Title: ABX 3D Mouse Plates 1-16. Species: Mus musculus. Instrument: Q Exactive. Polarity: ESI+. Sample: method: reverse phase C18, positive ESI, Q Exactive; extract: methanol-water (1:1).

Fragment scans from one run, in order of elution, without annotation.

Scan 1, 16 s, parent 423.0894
59.9313[50] 61.0615[40] 70.0653[85] 80.9477[360] 98.9847[54] 156.8854[999] 201.9338[124] 304.9709[59] 345.9486[52] 365.1060[381]

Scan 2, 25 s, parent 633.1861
136.0617[35] 159.0279[999] 291.0700[495] 365.1055[102]

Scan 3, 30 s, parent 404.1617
136.0620[75] 148.0067[412] 164.0016[524] 165.0096[198] 175.0735[69] 176.0810[73] 191.9966[594] 192.0565[184] 207.0804[549] 251.0703[243] 271.0878[91] 301.0979[281] 317.0931[999] 404.1617[344]

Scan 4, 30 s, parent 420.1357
76.0219[41] 113.0597[67] 162.0223[113] 163.9798[120] 179.0485[145] 179.9759[45] 207.9707[633] 208.0307[49] 223.0542[415] 267.0443[299] 317.0723[108] 333.0670[999] 361.0627[51] 420.1350[267]

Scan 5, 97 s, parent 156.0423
62.9859[14] 70.9583[54] 72.9374[162] 74.0967[197] 90.9477[83] 96.9373[13] 111.9846[31] 113.9638[217] 130.0630[95] 131.9741[107] 132.9582[120] 142.9677[15] 150.9689[136] 156.0423[999]

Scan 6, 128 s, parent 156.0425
70.9583[49] 72.9374[326] 74.0968[162] 90.9478[164] 96.9689[18] 108.9584[21] 111.9843[55] 113.9637[344] 115.9641[28] 130.0633[168] 131.9742[183] 132.9585[124] 150.9692[100] 156.0422[999]

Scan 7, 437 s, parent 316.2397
57.9353[35] 74.9378[232] 85.0647[36] 92.9481[46] 95.0860[43] 115.9642[999] 127.8777[33] 131.0858[78] 133.9747[404] 163.1903[36] 176.0823[41]

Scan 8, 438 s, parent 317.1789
56.9652[81] 75.0373[16] 76.9337[18] 115.9641[140] 117.9596[169] 133.9748[70] 135.9699[42] 219.9702[17] 306.2234[18] 317.1791[999]

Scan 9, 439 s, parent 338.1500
142.9798[245] 144.9954[106] 159.0117[315] 171.0119[87] 176.9858[578] 187.0062[143] 191.0013[999] 205.0176[305] 213.0240[88] 225.0224[152] 227.0380[683] 245.0495[105] 281.0843[313] 292.8371[129]

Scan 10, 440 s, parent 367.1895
116.9722[512] 116.9845[357] 131.0004[362] 145.0161[258] 158.9952[360] 173.0109[755] 174.9903[987] 177.0057[761] 185.0113[234] 189.0056[999] 191.0213[268] 203.0214[253] 303.1465[919] 321.1567[822]

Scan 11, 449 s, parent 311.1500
131.0003[315] 140.9844[92] 143.0004[216] 157.0163[179] 167.0365[103] 170.9955[167] 171.0314[90] 174.9902[553] 181.0525[144] 185.0110[380] 189.0059[999] 195.0683[121] 199.0268[214] 203.0214[412]

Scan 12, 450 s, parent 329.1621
81.0702[572] 93.0698[650] 95.0856[511] 105.0702[575] 119.0854[616] 121.1016[999] 133.1017[555] 135.1172[539] 145.1008[594] 147.1173[642] 159.1169[611] 183.1181[505] 305.8067[600] 323.8176[503]

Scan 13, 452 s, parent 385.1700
131.0003[177] 140.9846[318] 143.0003[182] 170.9951[191] 174.9902[440] 185.0110[211] 189.0058[999] 203.0214[217] 209.0112[176] 211.0267[262] 215.0201[206] 223.0273[154] 237.0423[154] 385.1677[838]

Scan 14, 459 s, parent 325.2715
50.9425[34] 66.9096[34] 100.0751[39] 233.9003[168] 261.8953[262] 302.6914[41] 325.2714[999]

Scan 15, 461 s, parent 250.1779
62.9758[50] 184.9889[62] 203.8810[133] 226.8981[122] 250.1787[999]

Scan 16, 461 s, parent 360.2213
56.9652[38] 117.9598[50] 319.1945[999] 319.6613[25] 320.1989[50] 337.2049[825] 338.2102[104]

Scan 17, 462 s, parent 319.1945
54.9716[19] 56.9652[104] 65.9700[19] 75.8812[21] 117.9598[32] 135.9706[25] 147.1170[20] 150.8418[20] 264.0711[22] 319.1942[999]

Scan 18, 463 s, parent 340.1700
132.9957[138] 142.9799[120] 144.9960[127] 159.0112[172] 172.9900[216] 176.9857[380] 185.0276[124] 187.0068[275] 191.0012[999] 192.0039[138] 201.0215[161] 205.0168[264] 227.0381[213] 241.0540[203]

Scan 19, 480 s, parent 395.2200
116.9725[345] 116.9847[225] 145.0158[196] 158.9954[317] 173.0109[536] 174.9903[722] 177.0056[465] 187.0264[243] 189.0057[705] 191.0212[183] 203.0207[230] 313.1687[296] 331.1781[999] 349.1881[546]

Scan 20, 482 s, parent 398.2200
115.9640[234] 118.9674[513] 118.9801[368] 160.9907[348] 175.0061[658] 176.9856[944] 179.0018[502] 189.0219[246] 191.0010[999] 205.0174[326] 315.1639[267] 333.1741[679] 334.1776[343] 351.1845[402]

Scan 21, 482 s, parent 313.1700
116.9845[467] 131.0002[445] 143.0002[268] 145.0157[320] 157.0164[124] 158.9957[284] 167.0369[111] 170.9951[200] 173.0107[454] 174.9903[999] 177.0066[438] 189.0062[941] 203.0217[108] 218.8688[134]

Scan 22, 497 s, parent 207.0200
115.9642[999] 116.9721[65] 133.9747[360] 156.9911[41] 165.9910[53] 184.0018[111]

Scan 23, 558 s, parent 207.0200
58.0657[27] 115.9641[999] 116.0526[57] 133.9747[385] 165.9913[71] 184.0019[108]

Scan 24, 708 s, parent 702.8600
90.9767[555] 158.9642[553] 226.9517[999] 362.9264[139]

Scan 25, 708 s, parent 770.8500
51.9729[21] 90.9766[457] 158.9641[530] 185.8735[29] 226.9518[999] 362.9274[198] 396.3699[35] 507.0461[33] 572.3912[29] 715.9725[30]
